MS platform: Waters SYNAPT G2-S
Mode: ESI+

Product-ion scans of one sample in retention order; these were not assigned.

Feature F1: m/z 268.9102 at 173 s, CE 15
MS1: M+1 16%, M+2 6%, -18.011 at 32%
(75.9552,602)
(80.0255,583)
(96.0796,352)
(98.9759,426)
(108.0113,213)
(109.9675,315)
(113.1192,509)
(114.0583,306)
(117.0124,269)
(126.9493,417)
(129.0720,472)
(131.9197,574)
(132.9739,222)
(133.9862,213)
(148.9221,222)
(149.9095,333)
(160.8247,380)
(164.8531,315)
(166.0720,333)
(166.9347,259)
(181.8853,519)
(184.9483,269)
(189.0701,306)
(190.9787,333)
(192.8698,278)
(194.0049,1000)
(197.0575,222)
(200.1054,222)
(209.9404,278)
(210.8851,324)
(211.1103,250)
(234.7572,241)
(239.0557,250)
(250.7823,454)
(252.9100,407)
(264.2236,361)

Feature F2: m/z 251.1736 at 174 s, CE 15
(72.9363,37)
(112.9439,69)
(123.0093,45)
(131.0524,95)
(132.9051,630)
(133.9050,51)
(133.9118,105)
(149.9067,1000)
(150.9044,113)
(150.9120,490)
(151.9024,95)
(151.9132,77)
(151.9239,246)
(152.9088,45)
(153.8643,53)
(153.8846,48)
(166.0574,50)
(167.9170,259)
(168.8597,53)
(168.9185,95)
(168.9256,39)
(176.0233,56)
(178.9061,119)
(181.0699,53)
(181.9133,64)
(187.9180,58)
(190.9329,273)
(191.9287,40)
(192.9151,48)
(195.9106,93)
(208.9207,71)
(210.9393,122)
(214.0117,42)
(226.9471,50)
(235.0656,56)
(237.9275,161)

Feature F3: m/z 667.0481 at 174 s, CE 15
(52.9821,229)
(84.0459,289)
(93.0453,241)
(120.0785,286)
(131.0614,229)
(145.0611,253)
(149.8408,274)
(169.1313,578)
(205.1108,265)
(213.0902,349)
(238.1212,229)
(240.1286,289)
(271.0146,229)
(279.1136,301)
(357.1403,253)
(363.2014,229)
(393.1007,482)
(419.3424,506)
(430.0590,554)
(438.1140,289)
(438.3747,494)
(441.2857,229)
(443.8821,241)
(456.9167,229)
(466.8259,253)
(483.0378,434)
(485.1067,301)
(498.6055,289)
(506.1961,253)
(519.0297,434)
(554.3059,313)
(582.2932,410)
(587.2725,446)
(596.6218,1000)
(597.3169,578)
(613.5249,265)

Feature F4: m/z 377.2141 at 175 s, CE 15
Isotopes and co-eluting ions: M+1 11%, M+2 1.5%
(100.0109,119)
(110.0607,111)
(131.9048,78)
(135.0835,65)
(156.8923,66)
(190.9090,70)
(194.9990,86)
(198.1244,115)
(211.1061,62)
(217.8361,70)
(219.0982,144)
(246.7421,57)
(248.0915,103)
(264.2610,99)
(264.7966,160)
(269.7983,160)
(272.3045,82)
(276.8492,90)
(277.7990,78)
(279.3118,62)
(279.7950,131)
(283.8436,94)
(284.8226,86)
(294.7951,90)
(296.8676,66)
(297.8431,62)
(303.8106,78)
(336.9520,119)
(370.9543,66)
(372.7737,82)
(377.2157,1000)

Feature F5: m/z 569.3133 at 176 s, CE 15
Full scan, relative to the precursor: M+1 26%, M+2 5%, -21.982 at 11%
(569.3132,1000)

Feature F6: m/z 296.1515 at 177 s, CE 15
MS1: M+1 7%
(72.9367,354)
(105.0731,938)
(131.0193,896)
(139.1268,438)
(140.0156,333)
(149.9063,292)
(158.9289,438)
(167.0833,1000)
(178.9088,500)
(184.0196,432)
(197.8179,375)
(197.8887,375)
(199.8896,562)
(202.7625,396)
(213.8925,333)
(216.9117,333)
(220.0092,417)
(227.8817,333)
(228.1208,583)
(249.9449,938)
(261.8498,542)
(272.8401,458)

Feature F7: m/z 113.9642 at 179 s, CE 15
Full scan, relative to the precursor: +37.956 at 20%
(88.3388,656)
(88.8538,1000)

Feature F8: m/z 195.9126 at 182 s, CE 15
(69.9129,349)
(72.9366,334)
(74.9124,334)
(113.9664,1000)
(117.9362,356)
(122.9538,356)
(124.9038,646)
(126.0309,334)
(137.0229,646)
(154.9071,780)
(156.8896,446)
(156.9769,891)
(165.0594,735)
(168.1046,423)
(182.0523,468)

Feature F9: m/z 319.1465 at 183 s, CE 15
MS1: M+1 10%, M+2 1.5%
(96.9730,352)
(97.9809,259)
(113.9795,574)
(116.9323,370)
(123.9116,926)
(142.0649,444)
(149.9966,296)
(159.0902,352)
(160.0974,315)
(160.9717,852)
(167.9183,426)
(177.0944,352)
(184.9937,352)
(188.8629,352)
(190.8722,352)
(193.8975,315)
(203.9055,352)
(208.0398,259)
(209.8926,278)
(210.8756,741)
(217.8274,852)
(219.8633,315)
(227.8897,352)
(229.9037,407)
(232.8241,648)
(232.8349,1000)
(232.8690,278)
(233.8239,519)
(240.0084,259)
(245.8109,259)
(246.8431,426)
(263.8816,500)
(277.8595,426)
(285.1426,296)
(305.1470,574)
(311.8170,796)

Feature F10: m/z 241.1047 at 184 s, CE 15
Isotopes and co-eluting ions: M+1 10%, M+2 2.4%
(54.9070,818)
(71.9708,764)
(72.9382,357)
(86.0976,596)
(90.0040,436)
(91.0188,473)
(96.9624,636)
(104.9301,418)
(109.8811,545)
(120.9734,582)
(143.0623,358)
(152.1366,618)
(152.9196,327)
(157.8560,327)
(160.9049,455)
(172.8569,509)
(172.9755,964)
(177.1768,873)
(178.9993,473)
(181.0138,455)
(193.1623,345)
(193.2323,764)
(193.9105,364)
(199.0364,1000)
(206.9427,418)
(210.2571,709)
(213.1812,436)
(214.9193,709)
(217.8609,364)
(221.0741,364)
(221.1233,527)
(225.8719,563)
(228.1602,345)
(228.2466,382)
(233.7570,509)
(236.1387,563)

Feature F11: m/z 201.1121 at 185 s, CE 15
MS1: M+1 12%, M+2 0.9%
(79.0555,366)
(81.0315,561)
(84.0984,366)
(90.9512,927)
(97.9478,1000)
(98.9341,488)
(116.9284,537)
(118.0645,342)
(126.0605,780)
(127.0572,951)
(133.9443,1000)
(134.8348,439)
(149.9077,634)
(159.0670,854)
(193.2245,561)

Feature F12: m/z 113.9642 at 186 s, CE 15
(94.7788,1000)
(107.8615,652)
(112.0567,563)
